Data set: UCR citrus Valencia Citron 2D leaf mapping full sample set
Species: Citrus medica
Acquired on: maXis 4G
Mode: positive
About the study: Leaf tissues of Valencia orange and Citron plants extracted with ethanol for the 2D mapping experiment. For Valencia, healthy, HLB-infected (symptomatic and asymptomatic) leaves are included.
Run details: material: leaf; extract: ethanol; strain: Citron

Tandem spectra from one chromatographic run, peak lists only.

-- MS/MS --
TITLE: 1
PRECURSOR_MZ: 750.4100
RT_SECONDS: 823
M/Z        I(rel)
=====================
709.3811   100
710.3763   64
711.3829   52
693.3461   17
331.1448   16
712.3984   14
387.2065   13
695.3460   12
694.3566   12
471.1546   7
317.0422   7
709.2724   7
315.0196   6
332.1525   6
510.8513   6
695.3914   6
713.3708   6
299.0236   6
415.0520   6
191.1402   5
315.0692   5
351.0616   5
115.9657   5
346.0983   5
500.8000   5
637.3034   5
425.2069   4
659.1078   4

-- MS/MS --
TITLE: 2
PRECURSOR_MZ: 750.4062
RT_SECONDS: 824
M/Z        I(rel)
=====================
709.3806   100
711.3857   45
710.3806   33
712.3827   24
693.3513   8
694.3436   7
695.3621   7
471.1522   7
709.4758   7
219.0981   6
269.0898   5
653.3280   5
521.2245   4
631.4386   3
193.9900   3
487.1815   3
750.4009   3
286.0227   3
331.1458   3
696.3802   3
270.0599   3
656.3328   3

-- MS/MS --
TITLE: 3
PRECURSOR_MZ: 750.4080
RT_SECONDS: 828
M/Z        I(rel)
=====================
709.3793   100
710.3835   42
711.3801   41
712.3843   17
693.3435   7
219.0939   4
694.3589   4
471.1517   3

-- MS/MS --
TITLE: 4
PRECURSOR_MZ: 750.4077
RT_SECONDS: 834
M/Z        I(rel)
=====================
709.3804   100
711.3776   41
710.3878   35
219.0936   17
712.3728   16
631.4265   10
489.1622   7
441.2868   7
694.3539   7
475.2950   6
639.2722   6
317.0623   6
80.9556    6
331.1632   6
695.3435   5
249.1047   5
750.4120   5
710.3380   4
286.3160   4
507.1900   4
560.5200   4
125.0301   4
330.0126   4
471.1640   4
353.0233   4
213.0462   4
387.2100   4
655.8626   4

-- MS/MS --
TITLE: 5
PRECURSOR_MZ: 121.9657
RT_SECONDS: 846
M/Z        I(rel)
=====================
121.9659   100
93.0677    2
95.0609    2

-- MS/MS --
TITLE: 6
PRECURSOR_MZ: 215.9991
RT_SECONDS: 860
M/Z        I(rel)
=====================
173.9887   100
87.9771    28
193.9949   28
82.0351    18
152.9628   17
175.9830   16
174.9868   15
124.0875   14
176.1180   13
175.1204   13
174.1022   12
191.9337   11
199.1057   11
194.1178   11
214.1145   9
150.9732   8
213.9874   7
121.0672   7
186.1917   7
195.1018   7
198.0889   5

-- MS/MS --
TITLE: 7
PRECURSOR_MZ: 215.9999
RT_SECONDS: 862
M/Z        I(rel)
=====================
173.9899   100
87.9762    51
129.0281   24
209.0846   13
108.0788   12
151.1444   12
174.1546   10
177.1081   9
107.9696   9
157.9544   9
162.0644   8
212.0085   8
203.1051   6

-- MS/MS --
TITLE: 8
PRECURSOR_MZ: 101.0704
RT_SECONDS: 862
M/Z        I(rel)
=====================
101.0708   100
83.0859    5

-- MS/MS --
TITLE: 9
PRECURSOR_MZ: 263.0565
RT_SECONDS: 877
M/Z        I(rel)
=====================
181.0034   100
204.0195   73
144.9836   33
183.0037   29
263.0571   19
190.9976   14
121.9660   14
146.9779   12
206.0327   10
162.9935   9
180.0129   8
131.9655   7
205.0023   7
205.0517   6
123.9616   5
145.9861   5
150.9753   5
209.1815   5
144.9511   5
131.9488   4
194.9932   4
138.9892   4
182.0125   4
141.9757   4
179.0370   3

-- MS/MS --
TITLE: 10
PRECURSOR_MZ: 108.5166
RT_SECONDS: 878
M/Z        I(rel)
=====================
98.0117    100
97.0078    33
94.0085    18
80.9373    17
75.9371    16
98.9500    14

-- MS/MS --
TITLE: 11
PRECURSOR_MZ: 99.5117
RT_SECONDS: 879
M/Z        I(rel)
=====================
97.0083    100
88.0039    31
98.0081    14
89.0014    11

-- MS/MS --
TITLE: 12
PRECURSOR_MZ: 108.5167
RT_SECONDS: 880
M/Z        I(rel)
=====================
98.0129    100
97.0126    22
106.0182   11
80.9305    8
100.0160   7
87.0111    5
86.1071    5
93.0006    5
78.9991    5
83.9948    4
85.0463    4
100.9075   3

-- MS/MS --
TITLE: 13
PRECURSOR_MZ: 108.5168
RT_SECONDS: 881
M/Z        I(rel)
=====================
87.0030    100
96.0115    39
98.0138    33
94.0078    23
106.0102   18
95.0130    16
97.0113    11
78.0005    10
91.9395    9
97.9444    7
83.0043    7
97.9723    5

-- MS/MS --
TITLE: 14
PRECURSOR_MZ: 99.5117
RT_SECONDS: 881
M/Z        I(rel)
=====================
97.0089    100
88.0032    69
98.0081    30
96.0068    15
87.0039    13
97.0310    13
89.0011    11
92.9469    10
78.9977    8
93.9986    4
74.9370    3
87.9273    3

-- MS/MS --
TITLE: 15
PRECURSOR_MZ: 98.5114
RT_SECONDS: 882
M/Z        I(rel)
=====================
96.0083    100
87.0042    82
97.0091    37
88.0037    21
86.0057    8

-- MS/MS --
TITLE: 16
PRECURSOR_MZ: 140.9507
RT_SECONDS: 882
M/Z        I(rel)
=====================
140.9509   100
113.9608   13
98.9718    11
131.9715   9
134.9965   9
116.9869   6
97.9665    4
130.9639   3
111.9598   3
129.9765   3
107.9505   2
88.9521    2
121.9481   2
132.9647   2
84.9640    2
99.9453    2
106.9486   2
128.9648   2
132.9447   2
136.9520   2
88.9293    2
123.9660   2
115.9049   2
116.0003   2
99.9767    2
98.8937    2
98.9383    2
100.9333   2

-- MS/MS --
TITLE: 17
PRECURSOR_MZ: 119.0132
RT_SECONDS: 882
M/Z        I(rel)
=====================
76.9331    100
96.0059    91
94.9422    67
117.0161   54
112.9788   46
119.0158   45
85.9469    39
95.0117    36
113.9626   35
106.0316   32
116.9267   32
85.0052    31
92.9466    31
109.0330   29
112.9527   28
107.0190   26
100.9322   24
98.9450    22
97.0095    20
101.9388   20

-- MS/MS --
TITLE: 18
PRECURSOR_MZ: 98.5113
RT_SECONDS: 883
M/Z        I(rel)
=====================
87.0036    100
96.0078    73
97.0095    11
90.9463    6
78.0014    4

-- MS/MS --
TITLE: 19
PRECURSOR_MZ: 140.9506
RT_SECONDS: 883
M/Z        I(rel)
=====================
140.9498   100
113.9614   23
98.9736    14
116.9850   12
134.9947   10
90.9486    8
82.0271    6
88.9363    5
131.9733   5
128.9635   4
99.9481    4
118.0636   4
130.9647   4
119.0117   4
86.9492    3
125.0496   3
108.0096   3
128.9371   3
96.9711    3
129.9796   3
85.9456    3
108.9585   3
132.9828   3
125.9617   3
117.9434   2
97.9653    2
118.0352   2
118.9423   2

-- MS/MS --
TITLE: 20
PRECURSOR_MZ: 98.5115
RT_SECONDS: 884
M/Z        I(rel)
=====================
87.0039    100
96.0087    93
88.0036    12
97.0095    11
77.9991    10
86.0049    5
90.9485    4
95.0134    3

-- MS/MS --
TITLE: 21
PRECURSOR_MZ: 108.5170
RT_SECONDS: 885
M/Z        I(rel)
=====================
87.0034    100
96.0088    90
86.0063    23
99.9466    9
106.0324   6
98.0158    5
86.0263    5
77.9974    4
106.0117   3
79.0044    3
95.0054    3
97.0097    3

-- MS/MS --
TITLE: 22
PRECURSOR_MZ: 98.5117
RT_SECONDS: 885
M/Z        I(rel)
=====================
87.0038    100
96.0091    91
97.0097    26
88.0041    11
77.9997    7
95.0121    6
82.9998    4
90.9463    3

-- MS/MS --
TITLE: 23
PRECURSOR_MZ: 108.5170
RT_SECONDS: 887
M/Z        I(rel)
=====================
96.0090    100
87.0032    95
86.0054    23
105.0139   14
98.0143    6
105.0000   5
77.9968    5
88.0069    5
106.0318   5
97.0291    4
90.9472    3
99.9498    3

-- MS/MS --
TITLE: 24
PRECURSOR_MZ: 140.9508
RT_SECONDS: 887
M/Z        I(rel)
=====================
140.9503   100
98.9755    18
134.9951   16
90.9465    13
113.9625   9
126.0266   7
136.9523   7
130.9668   6
125.9665   6
117.9816   5
107.9477   5
110.9582   4
115.9989   4
118.9654   4
104.9465   3
112.9563   3
116.9863   3
128.9509   3
132.9604   3
117.0903   3
117.9456   3
116.9699   3

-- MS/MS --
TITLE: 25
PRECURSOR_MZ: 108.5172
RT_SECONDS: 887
M/Z        I(rel)
=====================
87.0030    100
96.0087    86
97.0277    26
95.0116    23
98.0139    14
86.0037    12
106.0334   10
77.9973    7
82.9950    5
90.9457    5
95.0305    5
88.0163    4
99.9469    4
77.0065    4
80.9290    4
99.0125    4
105.0153   4
90.9625    4

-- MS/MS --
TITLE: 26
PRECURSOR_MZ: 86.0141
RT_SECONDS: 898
M/Z        I(rel)
=====================
78.0007    100
77.5006    77
81.9379    69

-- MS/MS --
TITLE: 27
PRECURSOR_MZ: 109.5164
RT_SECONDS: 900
M/Z        I(rel)
=====================
87.0037    100
96.0090    36
99.9479    16
88.0063    11
90.9477    11
77.9983    10
97.0096    9
105.0141   6
95.0110    6
99.0122    4
106.0159   4
107.0128   3

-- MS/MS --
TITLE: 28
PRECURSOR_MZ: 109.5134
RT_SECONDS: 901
M/Z        I(rel)
=====================
87.0039    100
99.9460    30
96.0088    25
88.0033    21
90.9484    19
77.9977    16
106.0160   14
86.0076    8
99.0100    6
98.0057    4
82.9951    3
92.9821    3

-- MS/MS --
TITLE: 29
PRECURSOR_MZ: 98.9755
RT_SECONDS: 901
M/Z        I(rel)
=====================
87.0039    100
96.0088    35
90.9466    24
86.0067    9
82.1071    8
76.9320    6
